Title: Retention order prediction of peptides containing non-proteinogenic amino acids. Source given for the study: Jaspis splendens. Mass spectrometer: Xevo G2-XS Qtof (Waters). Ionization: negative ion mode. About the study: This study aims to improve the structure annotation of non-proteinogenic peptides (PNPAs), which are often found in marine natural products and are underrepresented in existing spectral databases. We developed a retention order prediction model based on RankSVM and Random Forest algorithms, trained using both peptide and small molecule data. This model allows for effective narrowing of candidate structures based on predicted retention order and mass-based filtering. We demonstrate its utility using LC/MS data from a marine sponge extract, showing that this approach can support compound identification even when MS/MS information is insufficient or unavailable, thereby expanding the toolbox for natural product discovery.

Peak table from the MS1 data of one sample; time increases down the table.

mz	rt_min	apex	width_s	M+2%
701.856	4.71	2.5e2	2	-
1474.649	4.71	2.5e2	2	24
1408.755	4.71	4.0e2	3	-
1522.666	4.71	2.2e2	1	-
695.853	4.72	3.0e2	1	-
715.876	4.72	2.2e2	1	-
1424.742	4.72	4.1e2	1	-
145.933	4.72	3.0e2	2	-
715.859	4.72	2.7e2	1	-
1520.661	4.72	2.3e2	2	-
715.886	4.73	2.2e2	1	-
738.330	4.73	2.8e2	2	-
116.926	4.73	3.9e2	2	-
1522.690	4.73	2.4e2	1	-
716.363	4.73	2.7e2	2	-
1424.739	4.74	3.2e2	0	-
552.277	4.74	4.0e2	1	-
1423.723	4.75	3.9e2	1	-
552.257	4.75	3.7e2	1	-
116.930	4.75	4.6e2	2	-
1520.685	4.75	2.3e2	1	-
737.341	4.76	4.0e2	1	-
552.269	4.76	5.0e2	2	-
711.870	4.76	4.0e2	1	-
145.928	4.76	3.7e2	2	-
737.319	4.76	2.9e2	3	-
1423.731	4.78	4.1e2	1	-
116.923	4.78	3.0e2	2	-
736.326	4.78	3.4e2	1	-
711.878	4.78	4.0e2	1	-
716.870	4.78	2.9e2	1	-
715.857	4.78	5.3e2	1	-
737.829	4.78	2.9e2	1	-
1422.716	4.79	4.7e2	1	-
736.348	4.79	3.6e2	1	-
695.852	4.79	2.8e2	1	-
715.869	4.79	5.6e2	2	-
552.276	4.79	2.9e2	1	-
704.363	4.79	2.7e2	1	-
187.100	4.80	5.1e2	2	-
1408.750	4.80	2.7e2	2	-
102.948	4.80	2.2e2	0	-
736.839	4.81	4.0e2	1	-
1423.768	4.81	2.4e2	1	-
736.324	4.81	2.7e2	1	-
695.848	4.82	3.4e2	1	-
145.929	4.82	3.2e2	1	-
1407.706	4.83	3.5e2	1	-
738.314	4.83	2.3e2	1	-
703.860	4.83	4.5e2	2	-
1423.751	4.83	2.4e2	1	-
1422.773	4.83	5.1e2	1	-
736.845	4.84	4.0e2	1	-
736.324	4.84	2.7e2	2	-
704.365	4.85	2.3e2	1	-
145.931	4.85	3.4e2	1	-
145.928	4.85	3.0e2	1	-
736.831	4.86	3.5e2	1	-
159.102	4.87	2.7e2	2	-
736.308	4.87	2.4e2	1	-
116.933	4.88	4.0e2	1	-
145.933	4.88	2.5e2	2	-
1423.738	4.88	2.3e2	2	-
736.326	4.89	2.4e2	1	-
1422.787	4.89	4.0e2	2	-
1406.712	4.90	2.5e2	1	-
704.360	4.90	2.3e2	1	-
703.345	4.90	2.9e2	1	-
145.929	4.91	2.5e2	1	-
703.372	4.91	5.7e2	1	-
1407.724	4.91	3.9e2	2	-
697.845	4.91	2.4e2	2	-
736.316	4.91	2.3e2	1	-
1406.726	4.91	4.3e2	2	-
737.833	4.92	2.3e2	0	-
704.372	4.92	3.2e2	1	-
711.361	4.93	3.9e2	3	-
727.869	4.93	2.7e2	1	-
710.885	4.93	5.5e2	1	-
711.377	4.93	5.7e2	2	-
702.884	4.93	3.0e2	1	-
736.829	4.93	2.2e2	1	-
145.934	4.94	2.8e2	1	-
1422.750	4.94	3.5e2	3	-
719.351	4.94	2.6e2	1	-
159.105	4.95	2.9e2	1	-
702.883	4.95	2.9e2	1	-
711.388	4.95	2.5e2	1	-
736.828	4.95	2.4e2	0	-
719.364	4.96	2.4e2	1	-
1406.747	4.96	3.3e2	0	-
703.851	4.96	2.8e2	2	-
727.851	4.96	2.2e2	1	-
1072.624	4.96	2.5e2	3	-
695.862	4.97	2.7e2	1	-
1407.745	4.97	2.8e2	1	-
712.356	4.97	2.4e2	1	-
736.322	4.98	3.2e2	1	-
145.934	4.98	2.4e2	1	-
704.855	4.98	2.4e2	2	-
1420.776	4.99	3.3e2	1	-
711.362	4.99	2.9e2	2	-
697.845	5.00	2.2e2	1	-
734.876	5.00	2.5e2	1	-
703.352	5.00	3.0e2	1	-
159.104	5.01	4.2e2	1	-
101.943	5.01	2.8e2	1	-
711.375	5.02	5.0e2	0	-
704.864	5.02	2.4e2	1	-
1422.757	5.02	2.3e2	2	-
704.843	5.02	3.1e2	1	-
1421.713	5.02	4.4e2	1	-
1420.767	5.02	5.1e2	1	-
116.923	5.02	2.9e2	2	-
1406.696	5.02	2.3e2	0	-
1407.727	5.03	2.7e2	1	-
703.361	5.03	4.4e2	1	-
1406.735	5.03	2.3e2	3	-
711.372	5.03	4.7e2	2	-
705.353	5.04	2.8e2	1	-
703.860	5.04	3.6e2	2	-
1422.732	5.04	2.8e2	1	-
145.929	5.04	2.8e2	2	-
594.269	5.05	2.5e2	0	-
702.883	5.05	3.6e2	1	-
100.932	5.05	2.3e2	1	-
1422.741	5.06	3.1e2	1	-
1407.726	5.07	2.7e2	1	-
101.942	5.07	2.3e2	2	-
704.855	5.07	3.9e2	1	-
702.873	5.08	5.7e2	1	-
703.352	5.08	5.4e2	1	-
711.369	5.08	3.1e2	2	-
1422.766	5.08	2.3e2	1	-
1422.745	5.09	2.2e2	2	-
594.294	5.09	4.3e2	2	-
705.852	5.09	2.4e2	1	-
145.933	5.09	2.3e2	1	-
102.947	5.09	2.2e2	1	-
1421.780	5.09	4.3e2	1	-
1420.790	5.09	2.9e2	1	-
595.280	5.10	2.7e2	2	-
703.382	5.10	2.4e2	1	-
734.866	5.10	3.8e2	2	-
704.866	5.10	4.8e2	1	-
710.900	5.10	2.6e2	1	-
704.849	5.11	5.6e2	1	-
594.269	5.11	3.6e2	1	-
735.865	5.11	2.4e2	1	-
145.930	5.11	2.7e2	1	-
1470.742	5.11	2.7e2	2	-
594.280	5.11	3.5e2	1	-
1406.713	5.11	3.1e2	0	-
734.855	5.11	3.0e2	1	-
735.368	5.12	4.5e2	2	-
159.103	5.12	2.6e2	1	-
710.883	5.12	5.6e2	1	-
711.363	5.12	4.2e2	1	-
735.864	5.13	2.6e2	1	-
1421.721	5.13	3.6e2	2	-
1420.783	5.13	2.7e2	1	-
1420.706	5.13	2.1e2	1	-
1421.758	5.13	4.9e2	1	-
702.850	5.13	4.0e2	1	-
735.383	5.13	3.3e2	1	-
704.367	5.14	2.6e2	1	-
742.392	5.14	2.4e2	1	-
159.106	5.14	2.3e2	1	-
116.926	5.14	4.2e2	1	-
705.870	5.14	2.8e2	1	-
145.934	5.14	2.3e2	1	-
703.353	5.14	5.4e2	1	-
116.934	5.14	2.6e2	1	-
735.371	5.15	4.8e2	1	-
741.866	5.15	3.0e2	1	-
742.380	5.15	2.3e2	1	-
725.871	5.15	3.4e2	1	-
702.881	5.15	2.4e2	2	-
726.868	5.16	2.7e2	1	-
704.864	5.16	5.3e2	1	-
710.849	5.16	2.6e2	1	-
705.864	5.16	3.3e2	1	-
741.883	5.16	2.7e2	1	-
725.852	5.17	4.9e2	1	-
742.880	5.17	2.2e2	0	-
726.377	5.17	3.6e2	1	-
726.363	5.17	4.2e2	3	-
1421.744	5.17	4.0e2	4	-
717.365	5.18	2.2e2	1	-
703.867	5.18	2.7e2	1	-
1452.752	5.18	2.7e2	1	-
116.933	5.18	2.8e2	2	-
735.373	5.18	2.2e2	3	-
710.880	5.19	4.0e2	2	-
741.869	5.19	2.6e2	1	-
116.925	5.19	3.5e2	4	-
146.938	5.19	2.6e2	1	-
703.859	5.19	2.2e2	3	-
726.351	5.20	3.8e2	2	-
1421.780	5.20	3.0e2	3	-
710.854	5.20	2.7e2	2	-
726.861	5.20	2.6e2	2	-
726.371	5.22	4.9e2	2	-
703.351	5.23	3.4e2	2	-
1453.749	5.23	2.2e2	1	-
1499.785	5.24	2.7e2	0	-
716.864	5.24	2.4e2	1	-
725.856	5.24	2.5e2	3	-
1420.747	5.24	3.3e2	1	-
1498.789	5.25	3.0e2	1	-
741.877	5.26	2.3e2	1	-
725.848	5.26	2.5e2	1	-
733.367	5.26	2.4e2	1	-
726.353	5.26	2.8e2	0	-
717.350	5.27	3.3e2	1	-
702.873	5.27	2.7e2	1	-
145.928	5.27	2.2e2	2	-
1420.735	5.28	3.7e2	2	-
711.374	5.28	2.3e2	1	-
717.361	5.28	5.0e2	0	-
716.849	5.29	2.8e2	1	-
145.935	5.30	2.9e2	1	-
732.863	5.30	3.2e2	2	-
1420.711	5.30	2.6e2	0	-
710.392	5.31	3.6e2	1	-
1420.757	5.31	2.8e2	1	-
702.867	5.32	3.0e2	1	-
596.307	5.32	3.6e2	2	-
1420.742	5.32	3.1e2	1	-
596.284	5.32	4.6e2	2	-
171.106	5.32	2.4e2	1	-
703.360	5.33	2.3e2	1	-
596.297	5.33	4.8e2	1	-
702.860	5.34	4.0e2	1	-
703.358	5.35	2.8e2	0	-
717.364	5.35	2.4e2	0	-
173.114	5.35	2.5e2	0	-
596.309	5.36	2.9e2	1	-
1420.763	5.36	2.8e2	2	-
702.855	5.36	2.9e2	2	-
703.374	5.36	2.8e2	0	-
116.931	5.36	4.4e2	1	-
596.287	5.37	3.9e2	1	-
1421.750	5.37	2.9e2	1	-
724.371	5.37	2.5e2	0	-
709.887	5.38	3.3e2	1	-
171.101	5.38	2.3e2	0	-
542.234	5.39	2.6e2	1	-
710.891	5.39	2.4e2	1	-
703.363	5.39	2.9e2	1	-
709.860	5.40	5.2e2	1	-
116.928	5.40	5.4e2	7	-
596.274	5.40	2.8e2	1	-
100.937	5.41	2.2e2	1	-
702.871	5.41	3.4e2	0	-
145.927	5.43	2.3e2	1	-
116.926	5.43	5.3e2	1	-
710.882	5.44	3.3e2	1	-
710.381	5.45	2.6e2	1	-
201.113	5.45	4.3e2	2	-
710.365	5.47	5.7e2	2	-
145.929	5.47	2.7e2	2	-
201.107	5.47	2.4e2	1	-
710.375	5.47	4.9e2	1	-
703.363	5.47	2.2e2	2	-
116.934	5.48	3.3e2	1	-
710.859	5.48	3.0e2	1	-
710.873	5.48	3.3e2	3	-
709.881	5.48	5.1e2	1	-
116.938	5.49	3.0e2	1	-
702.868	5.51	3.3e2	1	-
1420.762	5.52	2.2e2	1	-
709.871	5.53	5.6e2	2	-
1421.746	5.53	2.5e2	1	-
100.935	5.53	2.3e2	1	-
145.930	5.54	3.4e2	1	-
710.373	5.54	5.3e2	2	-
709.851	5.54	2.6e2	1	-
710.876	5.55	2.8e2	1	-
710.866	5.55	4.7e2	1	-
116.929	5.56	5.1e2	1	-
116.933	5.56	2.5e2	1	-
702.869	5.57	2.7e2	0	-
145.931	5.57	2.6e2	1	-
100.933	5.57	2.2e2	1	-
145.929	5.58	2.8e2	1	-
709.874	5.58	4.1e2	1	-
116.924	5.58	2.1e2	1	-
709.856	5.60	3.0e2	1	-
173.114	5.60	2.6e2	1	-
702.849	5.60	2.5e2	1	-
709.871	5.62	4.5e2	1	-
702.853	5.62	3.4e2	0	-
709.858	5.63	4.7e2	1	-
702.867	5.63	2.4e2	1	-
1420.778	5.65	2.4e2	2	-
710.874	5.66	3.7e2	1	-
173.117	5.67	2.6e2	3	-
702.862	5.68	3.0e2	1	-
710.357	5.68	2.8e2	1	-
702.845	5.68	3.3e2	1	-
703.355	5.69	4.0e2	2	-
709.870	5.69	4.5e2	3	-
710.364	5.70	3.7e2	1	-
173.119	5.70	2.8e2	1	-
710.871	5.71	2.4e2	4	-
702.345	5.71	5.4e2	3	-
702.358	5.72	3.9e2	3	-
710.352	5.72	2.6e2	2	-
710.369	5.75	2.3e2	2	-
702.338	5.75	5.8e2	1	-
173.118	5.76	3.1e2	1	-
709.863	5.77	3.1e2	2	-
481.245	5.77	3.2e2	1	-
702.343	5.77	5.4e2	1	-
173.121	5.77	3.1e2	2	-
710.383	5.77	3.5e2	1	-
145.931	5.77	2.5e2	1	-
703.343	5.78	2.7e2	1	-
709.888	5.78	2.4e2	1	-
710.369	5.78	2.9e2	1	-
702.346	5.79	4.7e2	2	-
730.312	5.79	2.4e2	0	-
173.115	5.79	3.0e2	1	-
481.237	5.80	2.5e2	2	-
702.360	5.80	3.6e2	1	-
709.359	5.80	2.2e2	1	-
481.242	5.81	4.0e2	1	-
702.339	5.82	4.0e2	2	-
145.931	5.82	2.3e2	2	-
100.934	5.82	2.6e2	1	-
702.349	5.83	3.7e2	1	-
710.369	5.83	5.7e2	4	-
116.933	5.83	4.0e2	1	-
173.114	5.83	2.4e2	1	-
702.365	5.84	2.4e2	1	-
1419.707	5.84	2.7e2	1	-
173.123	5.84	2.6e2	0	-
711.359	5.84	2.3e2	1	-
116.937	5.84	2.9e2	1	-
187.135	5.85	2.3e2	1	-
116.925	5.86	4.3e2	1	-
701.346	5.86	3.0e2	2	-
1421.748	5.86	2.2e2	1	-
701.857	5.86	2.2e2	2	-
701.329	5.87	3.8e2	1	-
702.336	5.88	3.7e2	1	-
173.117	5.88	4.3e2	2	-
710.872	5.88	3.1e2	1	-
1420.711	5.89	4.2e2	2	-
1421.750	5.89	2.8e2	1	-
710.857	5.89	4.1e2	2	-
701.340	5.90	2.3e2	1	-
116.925	5.91	4.3e2	2	-
1420.760	5.92	2.4e2	1	-
710.868	5.92	5.2e2	1	-
100.934	5.92	3.4e2	1	-
1420.739	5.93	2.9e2	2	-
117.927	5.93	2.4e2	1	-
710.850	5.94	3.0e2	1	-
1420.723	5.95	2.3e2	1	-
1419.699	5.96	2.5e2	1	-
173.120	5.96	2.7e2	1	-
1420.746	5.96	2.6e2	1	-
297.157	5.96	2.4e2	1	-
710.850	5.96	2.4e2	1	-
710.865	5.97	2.2e2	1	-
710.883	5.98	2.8e2	1	-
710.346	5.98	3.8e2	1	-
1419.706	5.98	2.9e2	1	-
173.114	5.98	2.7e2	1	-
708.333	5.99	5.1e2	1	-
100.936	5.99	3.0e2	1	-
702.861	5.99	2.7e2	1	-
710.368	5.99	4.1e2	1	-
1417.705	5.99	3.2e2	2	-
173.118	5.99	3.1e2	2	-
145.934	5.99	2.7e2	1	-
709.845	6.00	5.3e2	1	-
1417.680	6.01	4.0e2	3	-
709.882	6.01	3.3e2	1	-
709.357	6.01	4.7e2	1	-
1419.702	6.01	3.0e2	1	-
710.358	6.02	4.2e2	1	-
1417.718	6.03	3.4e2	1	-
708.868	6.04	2.7e2	1	-
709.867	6.04	5.0e2	0	-
709.365	6.05	2.8e2	1	-
717.363	6.06	2.8e2	1	-
100.936	6.06	2.8e2	1	-
716.850	6.06	2.6e2	1	-
708.857	6.07	3.3e2	1	-
725.864	6.08	2.7e2	1	-
708.337	6.08	2.5e2	1	-
297.149	6.08	2.2e2	2	-
709.360	6.08	3.0e2	1	-
116.930	6.09	5.2e2	0	-
710.384	6.09	2.3e2	1	-
215.129	6.09	5.2e2	2	-
716.858	6.09	2.4e2	0	-
